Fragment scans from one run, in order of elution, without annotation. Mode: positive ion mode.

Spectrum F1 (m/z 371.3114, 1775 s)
111.0751,0.02
119.0348,0.01
129.0061,0.20
147.0042,0.17
195.0167,0.08
241.1357,0.29
253.2390,0.09
259.1369,0.93
269.2595,0.02
283.2659,0.02
286.0669,0.01
294.9810,0.04
297.2253,0.02
309.2320,0.02
310.9737,0.03
312.1583,0.01
313.0705,0.03
327.2883,0.01
328.9594,0.24
330.1067,0.02
353.2441,0.16
355.0236,1.00
356.0256,0.02

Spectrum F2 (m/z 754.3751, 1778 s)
548.4077,0.08
562.2113,0.10
563.2869,0.30
564.2979,0.18
571.5196,0.18
612.9403,0.07
613.6274,0.09
621.4014,0.07
651.4854,0.05
652.7251,0.08
655.6703,0.09
656.6672,0.11
669.3295,0.08
694.6180,0.08
695.5143,1.00
696.5194,0.10
697.4210,0.10
698.2800,0.12
699.3444,0.07
710.1969,0.09
722.5001,0.11
724.4188,0.33
726.4950,0.08
735.4608,0.06
736.4824,0.65
737.4763,0.22
738.5022,0.06
739.4584,0.13

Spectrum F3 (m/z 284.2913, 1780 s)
88.0891,0.24
98.0719,0.05
111.0153,0.04
130.1417,0.07
136.1747,0.07
138.0162,0.07
158.2039,0.09
170.0470,0.08
172.9110,0.06
187.1367,0.10
200.1241,0.12
205.1579,0.08
207.9734,0.05
210.1674,0.07
212.1524,0.07
221.0826,0.23
223.2401,0.21
224.1714,0.16
228.2488,0.06
229.1417,0.14
231.0873,0.08
241.2566,0.10
248.2867,0.20
249.0939,0.19
256.2874,0.05
265.2902,0.08
266.3117,1.00
267.2795,0.66

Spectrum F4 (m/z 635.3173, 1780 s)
121.0999,0.02
159.0786,0.06
163.1097,0.43
185.1297,0.02
189.0287,0.02
193.0383,0.03
213.1613,0.05
215.1404,0.17
219.1716,0.68
223.0490,0.10
241.1920,0.14
243.1714,0.04
245.0904,0.02
252.9996,0.02
271.2023,0.33
279.1111,0.29
281.1274,0.01
297.1214,0.05
305.0309,0.03
335.1731,0.19
353.1826,0.03
361.0924,0.24
411.0714,0.04
417.1538,0.05
467.1324,0.55
523.1942,1.00
579.2559,0.50
635.3156,0.18

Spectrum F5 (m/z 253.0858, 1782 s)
59.0610,0.38
109.0415,0.02
118.0668,0.01
119.0954,0.02
123.1509,0.03
129.0460,0.01
132.9833,0.03
135.1390,0.02
141.0427,0.01
147.0306,0.03
151.1303,0.06
153.1084,0.05
155.1988,0.01
168.1512,0.01
169.1566,0.06
174.9942,0.06
179.0764,0.03
183.1174,0.01
189.1766,0.02
192.9871,0.26
195.0075,1.00
197.2145,0.06
207.2119,0.14
211.0193,0.60
217.2550,0.13
225.1750,0.04
235.1234,0.81
236.2574,0.02

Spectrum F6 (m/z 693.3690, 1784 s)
173.1199,0.07
183.9879,1.00
185.0659,0.08
233.1055,0.06
269.6986,0.07
395.2468,0.07
437.3218,0.07
441.6904,0.06
455.4097,0.07
485.6939,0.06
499.3348,0.06
505.3272,0.06
538.5889,0.06
552.5546,0.11
578.5828,0.09
599.1995,0.05
602.7036,0.05
608.1236,0.07
612.8819,0.08
630.2627,0.06
633.3887,0.53
635.6567,0.09
657.1840,0.08
666.2327,0.06
670.9885,0.05
674.5543,0.10
675.4374,0.34
676.4511,0.22

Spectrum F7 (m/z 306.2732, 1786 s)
94.0943,0.01
127.9547,0.01
148.9661,0.01
149.0586,0.01
164.9194,0.02
186.0969,0.01
201.1340,0.01
217.0147,0.01
220.0940,0.05
227.9232,0.01
242.9926,0.01
259.1283,0.01
264.9843,0.05
265.9376,0.04
275.9331,0.01
306.2732,1.00

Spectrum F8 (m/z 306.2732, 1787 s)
110.0990,0.12
121.0091,0.33
122.0478,0.12
180.0211,0.15
187.1824,0.17
204.1348,0.07
209.2104,0.13
214.2263,0.26
215.0740,0.20
220.1985,0.22
221.0777,0.17
228.7683,0.11
244.2049,0.15
244.9723,0.19
246.3056,0.40
249.0247,0.31
259.2352,0.51
260.1511,0.37
261.2634,0.38
262.0976,0.29
262.9835,0.28
264.9967,0.38
270.0692,0.51
274.2356,0.58
278.8788,0.35
286.8050,0.12
288.2722,1.00
289.2465,0.71

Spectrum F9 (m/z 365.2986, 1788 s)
151.1240,0.04
163.0636,0.04
177.1456,0.05
193.1404,0.05
205.1258,0.06
248.1478,0.07
249.1453,0.09
253.1546,0.06
267.1388,0.05
269.2772,0.07
277.1906,0.07
280.9442,0.06
293.0474,0.04
297.0887,0.08
299.2915,0.05
303.0471,0.07
304.9849,0.24
307.0793,0.05
309.1316,0.07
311.2310,0.04
315.3552,0.05
321.1568,0.08
322.2013,0.06
323.2386,0.17
329.2498,0.11
338.0710,0.05
347.2600,1.00
348.2372,0.16

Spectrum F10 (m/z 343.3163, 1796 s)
83.1044,0.12
85.0256,0.11
93.0913,0.40
105.0878,0.16
111.0863,0.47
119.0070,0.34
125.1091,0.41
153.1660,0.14
155.0771,0.12
167.2125,0.25
181.1864,0.27
195.2358,0.22
209.2393,0.08
225.1278,0.11
227.2399,0.10
231.1970,0.89
240.1986,0.45
243.0642,0.36
251.2040,0.50
269.2652,0.22
283.2377,0.15
287.2839,0.13
299.1467,0.14
299.9779,0.09
301.1398,0.08
315.2196,0.18
325.2004,1.00
326.3509,0.26

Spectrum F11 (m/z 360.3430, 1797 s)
90.0386,0.03
119.0734,0.04
128.9587,0.02
137.1830,0.02
196.1329,0.02
219.9495,0.02
242.2968,0.02
248.2346,0.01
262.1500,0.02
268.3300,0.07
287.2791,0.02
289.1576,0.02
296.2452,0.01
301.2778,0.02
302.8028,0.03
304.3022,0.04
305.2112,0.03
315.1918,0.01
316.1409,0.04
317.0301,0.02
318.2028,0.02
322.3828,0.03
328.6688,0.02
332.2141,0.03
341.3954,0.03
342.3012,0.19
343.2580,1.00
345.7992,0.02

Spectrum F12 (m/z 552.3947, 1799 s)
184.0276,1.00
219.1335,0.02
222.1378,0.01
311.1351,0.02
334.1758,0.01
367.2321,0.01
371.1102,0.02
388.3926,0.02
389.3614,0.01
414.3748,0.02
445.2097,0.04
447.2942,0.02
464.4782,0.03
467.2989,0.01
468.1697,0.01
475.2452,0.02
476.8862,0.01
489.3202,0.03
493.4089,0.02
494.3891,0.06
495.4906,0.05
499.8264,0.02
507.4104,0.11
517.4813,0.04
524.9477,0.02
534.4124,0.97
535.4112,0.23
543.5406,0.04

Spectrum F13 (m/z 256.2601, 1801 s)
81.1105,0.06
109.0953,0.09
115.0396,0.02
124.0966,0.13
129.0981,0.09
137.9270,0.07
144.1539,0.05
150.1234,0.11
157.0805,0.10
159.1403,0.10
174.1468,0.09
182.1175,0.04
194.0284,0.04
194.8934,0.05
198.1479,0.23
210.2205,0.06
211.1063,0.05
212.9584,0.17
214.1441,0.20
214.8978,0.10
220.1504,0.07
221.1796,0.09
226.9686,0.03
228.0925,0.12
232.1182,0.03
238.2708,0.79
239.2155,1.00
252.9653,0.02

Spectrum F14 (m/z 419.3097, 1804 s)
116.9944,0.03
127.0478,0.64
148.9725,0.13
167.0738,0.02
221.1359,0.10
239.0677,0.02
247.2488,0.02
265.2639,0.06
275.0817,1.00
293.1111,0.53
297.1103,0.15
313.1569,0.01
335.1367,0.02
337.2601,0.02
356.9295,0.02
358.0712,0.02
359.1227,0.07
360.0512,0.03
363.1295,0.02
375.2304,0.06
376.0007,0.03
377.1546,0.02
383.4510,0.06
391.4731,0.03
401.2968,0.37
402.2338,0.12
403.3305,0.02
410.7623,0.02

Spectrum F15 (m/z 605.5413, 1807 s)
184.0941,0.30
247.1997,0.13
265.1906,0.51
267.2311,0.13
441.4573,0.15
464.2737,0.24
475.3127,0.12
485.8362,0.13
488.3308,0.12
500.3899,0.30
504.3193,0.12
507.5562,0.22
518.3546,0.22
520.1884,0.36
520.9996,0.15
530.5098,0.15
542.4841,0.16
544.3658,0.42
545.3411,0.45
547.2055,0.28
561.3101,0.22
569.3018,0.15
573.5330,0.13
582.6418,0.23
586.7967,0.15
587.4645,1.00
588.3386,0.43
597.3469,0.27

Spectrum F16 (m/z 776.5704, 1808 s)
184.0804,0.30
221.1677,0.10
384.3640,0.07
385.3797,0.09
494.0645,0.07
496.3751,0.07
505.6174,0.08
512.2293,0.08
522.4010,0.28
571.3453,0.07
588.3890,0.15
591.6393,1.00
618.1254,0.08
656.5883,0.19
664.3810,0.10
666.2068,0.17
676.5197,0.13
678.3804,0.19
686.3734,0.11
691.3903,0.25
702.7295,0.08
713.4778,0.12
718.5811,0.27
732.5605,0.27
733.6262,0.10
744.6477,0.09
758.5845,0.69
759.5552,0.26

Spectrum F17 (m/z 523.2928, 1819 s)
115.0792,0.01
117.0337,0.12
167.1259,0.01
193.0394,0.09
207.1593,0.01
221.1716,0.12
233.1892,0.01
247.0739,0.02
297.2003,0.04
309.1649,0.08
311.2221,0.01
323.3125,0.02
325.1708,0.43
401.2316,1.00
445.3487,0.02
463.2697,0.01
505.2691,0.07

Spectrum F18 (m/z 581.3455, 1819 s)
111.0841,0.02
147.1151,0.06
184.0710,0.20
185.0756,0.04
214.0416,0.02
230.0897,0.02
239.0435,0.07
262.1509,0.02
285.1380,0.02
317.1631,0.03
337.0194,0.40
338.6717,0.02
371.6826,0.02
393.0813,0.55
422.2323,0.02
469.1107,0.28
496.3161,0.02
525.1728,1.00
526.1910,0.02

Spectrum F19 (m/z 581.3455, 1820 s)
184.1914,0.03
363.1990,0.02
396.3816,0.03
408.6709,0.03
409.4279,0.02
433.3679,0.01
443.4837,0.03
449.3739,0.02
461.2766,0.02
469.1818,0.03
483.4526,0.02
496.1616,0.02
497.2816,0.02
507.4076,0.02
509.3326,0.02
519.2405,0.05
521.0269,0.09
522.0798,0.03
525.1768,1.00
526.2018,0.17
537.0585,0.04
539.3296,0.03
546.3467,0.03
554.2508,0.02
562.7619,0.07
563.3875,0.22
564.4402,0.09
565.3678,0.02

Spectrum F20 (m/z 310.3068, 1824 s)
109.1030,0.02
125.0613,0.03
128.1103,0.02
156.0924,0.09
162.1476,0.03
167.1379,0.02
170.1893,0.04
177.1520,0.02
178.1071,0.03
198.2189,0.03
206.1990,0.03
222.2358,0.08
224.9544,0.09
232.1263,0.05
239.1850,0.04
240.2100,0.15
247.1980,0.08
251.1784,0.03
252.2443,0.07
254.3018,0.09
264.3141,0.03
265.8225,0.05
268.2359,0.09
275.3445,0.38
282.1254,0.02
292.2866,0.40
293.2994,1.00
294.1325,0.04

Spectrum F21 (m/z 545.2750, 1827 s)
235.0307,0.09
263.1031,0.68
302.7549,0.11
317.3185,0.08
370.9553,0.16
375.1825,0.09
400.3574,0.17
402.8842,0.10
425.3717,0.09
429.2986,0.08
441.2516,0.18
455.8594,0.09
459.0710,0.15
461.2354,0.21
483.2019,0.11
484.8448,0.10
486.3029,0.14
487.3103,0.81
490.8771,0.11
498.4445,0.10
501.1559,0.25
509.4970,0.36
510.4444,0.11
517.3754,0.62
526.6260,0.23
527.4052,1.00
528.3373,0.83
536.3728,0.13

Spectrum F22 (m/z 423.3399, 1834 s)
123.1504,0.05
135.0467,0.04
171.1081,0.04
177.2024,0.03
217.1831,0.04
225.2012,0.06
239.1063,0.07
251.1429,0.04
303.3110,0.06
337.9171,0.08
339.0184,0.10
346.0542,0.04
362.1586,0.04
363.1387,0.16
365.3637,0.10
367.3481,0.06
377.3176,0.10
378.2425,0.05
381.3737,0.08
382.1572,0.04
383.4066,0.04
387.6861,0.04
388.3290,0.04
391.2457,0.03
395.4662,0.04
405.3847,1.00
406.3771,0.18
414.8700,0.33

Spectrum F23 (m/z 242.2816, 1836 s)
84.0915,0.07
154.1292,0.11
168.1522,0.18
182.0464,0.27
183.8898,0.13
186.1742,0.24
189.1754,0.04
196.1198,0.11
197.0126,0.05
199.1715,0.06
201.0469,0.08
206.0776,0.40
212.1855,0.03
214.9345,0.02
224.1572,1.00
225.1952,0.41

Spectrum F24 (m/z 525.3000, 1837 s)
117.0349,0.11
118.0128,0.06
184.0543,0.04
193.1214,0.06
194.1393,0.05
195.1371,0.03
221.2563,0.04
222.0403,0.08
223.1469,0.04
310.1785,0.05
311.2589,0.04
324.3842,0.02
325.1724,0.10
326.1758,0.38
327.1887,0.32
401.2475,0.12
402.2312,0.54
403.2329,1.00
404.0100,0.02
421.2758,0.02
440.3990,0.02
446.4503,0.03
447.3792,0.03
465.2393,0.04
467.2892,0.02
469.2354,0.08
507.2714,0.15
508.2863,0.09

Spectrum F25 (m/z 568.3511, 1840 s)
273.9434,0.05
311.2808,0.05
401.1703,0.03
423.4778,0.03
439.2299,0.05
440.1583,0.06
448.8890,0.03
455.5105,0.03
464.0862,0.03
471.7781,0.03
479.5605,0.03
482.2292,0.03
483.3351,0.09
491.5597,0.03
497.3392,0.02
505.2219,0.07
507.2335,0.03
508.3428,0.15
510.5716,0.08
515.4820,0.03
521.6218,0.04
523.3170,1.00
524.3294,0.04
533.4466,0.04
549.3865,0.06
550.4963,0.30
551.4790,0.56
559.8118,0.09

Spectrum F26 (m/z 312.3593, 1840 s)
200.1989,0.01
253.8877,0.02
277.2768,0.01
312.3590,1.00

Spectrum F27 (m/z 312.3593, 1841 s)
102.0944,0.04
114.0817,0.04
123.1203,0.07
168.0561,0.05
169.9576,0.05
176.0834,0.05
183.1269,0.13
188.1718,0.07
204.0067,0.07
210.1649,0.04
221.2232,0.04
226.8089,0.07
228.2009,0.05
229.1659,0.07
234.1320,0.05
246.1280,0.04
251.1906,0.04
252.0213,0.06
253.1063,0.11
254.0898,0.09
256.2411,0.06
266.2472,0.07
267.2076,0.15
269.9084,0.03
277.2938,0.37
284.3425,0.09
294.2317,0.55
295.2678,1.00

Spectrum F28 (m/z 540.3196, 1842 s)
201.1372,0.06
281.0913,0.04
285.1882,0.04
327.2875,0.20
341.3334,0.06
410.4598,0.07
432.2497,0.04
435.2981,0.05
437.1457,0.04
453.4408,0.04
455.2482,0.06
466.4599,0.04
477.6584,0.04
480.3694,0.16
481.0377,0.06
483.1410,0.05
485.3221,0.04
487.9361,0.05
491.7541,0.04
496.0945,0.08
497.3008,0.08
504.1410,0.06
505.4011,0.10
507.2319,0.09
517.9905,0.06
522.3297,0.55
523.4048,1.00
531.8967,0.06

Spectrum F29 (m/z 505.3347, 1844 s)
193.1509,0.10
282.9990,0.04
301.1242,0.06
311.3131,0.05
330.2236,0.04
355.2997,0.05
367.3175,0.04
370.8461,0.05
377.3685,0.05
393.1985,0.08
415.1830,0.12
417.3028,0.06
420.0750,0.12
420.9271,0.08
422.8211,0.05
423.4580,0.07
445.2726,0.14
446.8072,0.17
447.4609,0.09
451.6841,0.04
460.5553,0.08
462.1454,0.10
470.3990,0.04
483.4509,0.07
487.4214,1.00
488.5022,0.59
496.7968,0.30
497.4745,0.07

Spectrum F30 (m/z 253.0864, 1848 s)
97.1103,0.03
109.0058,0.01
111.0194,0.03
123.1211,0.01
125.1047,0.01
147.1617,0.02
151.0371,0.06
155.0655,0.01
157.1117,0.05
161.0846,0.02
165.0849,0.03
167.1689,0.02
169.0107,0.06
175.0261,0.05
177.1193,0.06
179.1078,0.04
183.1372,0.03
193.0232,0.30
194.9838,0.82
196.0338,0.02
197.1826,0.09
207.1290,0.10
209.1292,0.04
210.1669,0.04
210.9561,0.75
217.2494,0.18
235.1047,1.00
236.0937,0.04

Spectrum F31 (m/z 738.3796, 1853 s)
115.0742,0.01
184.0716,0.02
229.0965,0.05
504.2040,0.01
505.2054,0.01
532.2259,0.01
532.2890,0.01
533.2411,0.01
545.2441,0.01
546.2455,0.01
548.2446,0.11
694.3372,0.08
695.3411,0.23
738.3791,1.00

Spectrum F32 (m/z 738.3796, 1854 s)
229.1003,0.02
453.1696,0.02
478.3640,0.01
482.4698,0.01
531.4238,0.02
532.1953,0.02
545.2905,0.03
546.3669,0.02
548.2510,0.76
561.6316,0.02
600.8510,0.01
639.5869,0.02
640.5120,0.02
653.3242,0.03
676.8264,0.01
678.4062,0.02
679.7332,0.02
680.4554,0.03
681.4199,0.03
682.3738,0.03
694.3971,0.90
695.3870,1.00
697.0713,0.04
702.0031,0.01
706.9961,0.02
720.4821,0.05
723.5955,0.01
729.2024,0.02

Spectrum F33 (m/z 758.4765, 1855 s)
183.9767,1.00
184.9616,0.03
281.0708,0.36
326.9518,0.03
341.0411,0.10
355.1120,0.10
393.3073,0.03
429.1354,0.19
430.0099,0.03
440.3820,0.06
503.1223,0.44
519.2534,0.04
540.2218,0.03
568.2683,0.04
573.6149,0.05
582.5092,0.03
590.5898,0.05
671.3884,0.05
673.0629,0.08
697.6655,0.08
698.4620,0.04
699.6820,0.17
700.4275,0.08
701.4650,0.03
715.0548,0.06
739.8068,0.04
740.6788,0.19
741.5197,0.08

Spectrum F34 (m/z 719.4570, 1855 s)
124.9981,0.02
135.0787,0.07
136.0822,0.03
149.0942,0.04
150.0976,0.01
163.1463,0.02
164.1496,0.01
184.0710,1.00
185.0748,0.10
191.1405,0.31
192.1440,0.26
193.1470,0.05
213.1210,0.01
242.1938,0.01
282.1024,0.03
437.1940,0.01
463.2138,0.03
530.2448,0.01

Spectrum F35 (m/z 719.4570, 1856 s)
184.0819,0.08
185.1285,0.02
191.1182,0.03
192.1014,0.03
411.2318,0.03
509.4021,0.01
533.3334,0.02
534.2484,0.04
578.8062,0.01
589.2466,0.02
590.3369,0.04
634.0117,0.01
635.2720,0.02
645.5310,0.05
646.4149,0.21
663.5161,0.01
664.5656,0.02
700.8698,0.03
701.6250,0.14
702.4557,1.00
706.6476,0.01
710.2008,0.02

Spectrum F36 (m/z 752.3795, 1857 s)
184.0710,0.03
191.1408,0.02
213.1221,0.05
245.1119,0.04
340.1230,0.02
477.2665,0.01
506.1828,0.01
530.2556,0.12
534.2501,0.01
546.2510,0.02
548.2653,0.02
562.2449,0.57
652.2922,0.02
694.3380,0.03
695.3076,0.03
696.3174,0.01
708.3470,0.01
709.3600,0.03
724.3818,0.01
737.3502,0.01
752.3784,1.00

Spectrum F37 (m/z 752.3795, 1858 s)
184.1775,0.02
392.3263,0.02
418.3721,0.03
477.3509,0.09
483.5411,0.02
496.4406,0.02
528.2974,0.03
530.2731,0.77
531.1952,0.02
534.4002,0.03
546.3625,0.11
548.3158,0.06
562.2964,1.00
563.3158,0.07
564.3702,0.03
653.6829,0.02
693.3680,0.03
694.4346,0.03
695.4432,0.09
696.4583,0.06
708.5134,0.08
709.3755,0.15
710.3302,0.03
724.3485,0.04
733.6599,0.03
734.5731,0.04
735.5502,0.04
737.3479,0.06

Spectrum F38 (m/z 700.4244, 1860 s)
101.0100,0.03
116.9932,0.03
147.1429,0.03
155.0728,0.04
163.1382,0.03
184.0712,0.27
191.1402,0.09
208.1140,0.04
235.7721,0.03
264.0912,0.20
267.0711,0.04
339.2920,0.03
361.2218,0.03
371.6783,0.04
465.2559,0.04
482.2567,0.41
483.2540,0.07
501.3684,0.04
532.2133,0.04
552.7545,0.04
700.4240,1.00

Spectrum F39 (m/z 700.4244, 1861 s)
191.0468,0.52
206.9641,0.07
264.2600,0.09
311.3449,0.05
322.0875,0.05
325.3178,0.09
367.1846,0.06
369.2778,0.06
410.1169,0.56
417.1148,0.05
429.4400,0.05
482.2035,0.60
482.8722,0.06
500.5970,0.04
508.1995,0.13
532.3459,0.27
566.2117,0.05
568.7737,0.05
580.5010,0.19
588.2751,0.49
598.4241,0.08
615.1212,0.19
637.2675,0.06
642.3233,0.11
644.3627,1.00
656.2197,0.04
682.3398,0.07
683.5336,0.23

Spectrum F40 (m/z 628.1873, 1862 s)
177.1749,0.23
240.9727,0.32
259.0670,0.28
271.2546,0.23
288.0314,0.43
311.3160,0.67
342.2808,0.40
345.2419,0.25
361.3677,0.31
366.3536,0.28
405.2245,0.25
415.3777,0.44
419.5002,0.56
438.1429,0.59
468.3297,0.46
492.5198,0.44
494.3411,0.43
507.3169,0.38
523.3505,0.73
530.6707,0.63
540.3712,0.30
569.2804,0.80
581.2134,0.45
584.2120,0.33
586.9589,1.00
609.5860,0.80
611.6247,0.69
622.1086,0.57

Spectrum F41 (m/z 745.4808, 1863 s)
184.0522,0.75
191.0275,0.69
410.1942,0.27
439.3067,0.09
463.2468,0.07
466.2568,0.05
508.3586,0.07
531.1912,0.07
532.1840,0.38
554.4340,0.15
555.2462,0.55
556.3798,0.07
588.2386,0.39
604.6604,0.05
642.9036,0.06
644.3591,1.00
647.7333,0.07
659.6984,0.05
660.4103,0.07
683.0129,0.06
685.4200,0.16
687.7075,0.10
689.4142,0.12
700.4714,0.88
726.9187,0.05
727.7745,0.23
728.6255,0.06
736.1765,0.11

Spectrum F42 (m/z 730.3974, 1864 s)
184.0495,0.17
185.1423,0.15
329.1166,0.17
468.1234,0.12
496.3636,0.42
511.3536,0.10
512.4335,0.09
522.1052,0.11
524.3156,0.62
529.6281,0.16
609.3649,0.17
618.2812,0.12
631.6064,0.18
632.7628,0.14
646.3354,0.10
655.4916,0.16
669.6765,0.09
670.5011,0.70
671.4822,0.13
672.5844,0.16
674.3373,1.00
687.3911,0.09
688.5161,0.10
695.6221,0.12
702.4623,0.34
712.5726,0.33
713.5139,0.19
718.4745,0.12

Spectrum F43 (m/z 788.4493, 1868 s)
183.9837,0.63
300.0786,0.10
366.2570,0.11
477.4320,0.10
504.2439,0.16
532.0992,0.11
553.5198,0.13
556.0945,0.10
571.7275,0.09
598.1955,0.13
603.4150,0.19
614.4427,0.21
647.5317,0.16
650.4872,0.20
701.4265,0.23
703.6118,0.15
713.1660,0.12
729.4728,0.32
730.8488,0.34
732.0961,0.13
753.1394,0.20
753.8036,0.19
756.4888,0.13
760.3834,0.27
764.2928,0.08
770.4469,1.00
771.5872,0.77
781.8823,0.17

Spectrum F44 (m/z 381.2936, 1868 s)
97.0214,0.05
111.1301,0.03
123.0649,0.04
137.1334,0.04
175.2222,0.04
185.1582,0.04
189.1520,0.04
205.2600,0.03
209.0421,0.03
219.1830,0.03
229.1758,0.05
237.0861,0.03
269.1236,0.18
292.3647,0.05
293.3260,0.09
296.2498,0.12
299.9048,0.03
315.2429,0.04
321.1446,0.12
323.1438,0.03
325.1898,0.14
335.1116,0.05
339.3270,0.11
340.3399,0.04
345.3398,0.09
347.3549,0.05
363.3346,1.00
364.2289,0.06

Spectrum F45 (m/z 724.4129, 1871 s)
135.0789,0.05
136.0820,0.02
149.0944,0.03
150.0976,0.01
163.1465,0.01
191.1409,0.14
192.1442,0.08
213.1224,0.57
214.1258,0.30
215.1289,0.03
342.1387,0.01
532.2722,0.42
533.2748,1.00
534.2775,0.36
724.4129,0.34

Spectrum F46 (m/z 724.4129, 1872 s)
213.1011,0.03
214.1115,0.02
532.3152,0.41
533.2911,1.00
534.2664,0.30

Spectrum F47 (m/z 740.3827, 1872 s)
229.0453,0.04
455.2358,0.05
456.2551,0.06
533.4102,0.07
548.1743,0.65
549.2740,1.00
550.2794,0.52
619.7078,0.06
641.7015,0.04
679.0748,0.03
680.2035,0.06
681.6501,0.18
682.7485,0.03
697.4418,0.07
709.1019,0.04
721.5834,0.08
722.5209,0.07
723.2831,0.04
730.6323,0.07

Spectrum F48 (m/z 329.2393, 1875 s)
174.9666,0.15
176.8837,0.05
183.1276,0.14
187.1925,0.09
195.0005,0.10
197.0747,0.08
203.1138,0.23
209.1143,0.41
239.0507,0.05
241.1278,0.12
245.2927,0.05
250.9917,0.81
252.9155,1.00
255.2694,0.09
259.1777,0.06
268.1420,0.08
269.2755,0.23
270.0744,0.06
271.0576,0.18
273.2630,0.10
285.1004,0.16
287.1135,0.13
288.0857,0.06
293.2401,0.07
295.0490,0.07
297.2834,0.10
311.2139,0.78
312.2189,0.22

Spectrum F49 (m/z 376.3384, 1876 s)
169.0948,0.10
173.0639,0.19
175.0955,0.09
193.9651,0.07
205.9287,0.23
226.9995,0.30
238.9550,0.10
244.0093,0.26
245.0107,0.23
249.0522,0.11
278.2184,0.06
288.0082,0.81
303.0760,0.09
304.3220,0.11
307.3357,0.14
314.3721,0.14
315.2691,0.20
316.2543,0.19
318.0260,0.18
321.1474,0.33
326.3329,0.17
331.3555,0.42
331.9676,0.27
341.1488,0.26
344.1546,0.13
348.9196,0.13
358.2172,0.89
359.2350,1.00

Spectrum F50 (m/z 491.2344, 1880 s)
97.1003,0.02
109.1000,0.01
121.1002,0.01
207.9726,0.03
208.9815,0.05
222.9743,0.02
223.9756,0.11
224.9763,1.00
263.2340,0.03
450.8890,0.01
487.2033,0.12
488.2168,0.02
489.2191,0.40
491.2343,0.61

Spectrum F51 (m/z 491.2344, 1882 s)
207.1753,0.06
263.3205,0.03
292.3392,0.03
319.1261,0.04
331.3864,0.03
341.3461,0.04
351.0874,0.03
371.2849,0.11
373.2355,0.03
402.9470,0.13
429.4037,0.05
431.2204,0.12
433.3686,0.09
445.0539,0.04
447.1172,0.10
449.4630,0.06
450.2715,0.03
451.2368,0.02
455.4042,0.10
456.4693,0.04
471.3496,0.08
473.3595,0.56
474.3977,0.12
481.7401,0.05
486.2633,0.08
487.2769,0.13
488.2409,0.19
489.2162,1.00

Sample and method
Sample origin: Homo sapiens
Mass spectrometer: LTQ Orbitrap Velos
Study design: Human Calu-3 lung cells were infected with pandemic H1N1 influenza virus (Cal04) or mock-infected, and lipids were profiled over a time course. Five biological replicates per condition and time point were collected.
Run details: strain: Calu-3; extract: MPLEx chloroform/methanol, organic phase (lipids); treatment: pandemic H1N1 influenza virus (Cal04); time: 24 h; method: lipidomics LC-MS/MS, positive mode, C18 column, LTQ Orbitrap Velos; material: cultured lung cells, lipid extract
Title: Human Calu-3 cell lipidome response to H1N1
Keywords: omics, lipidomics, H7N9
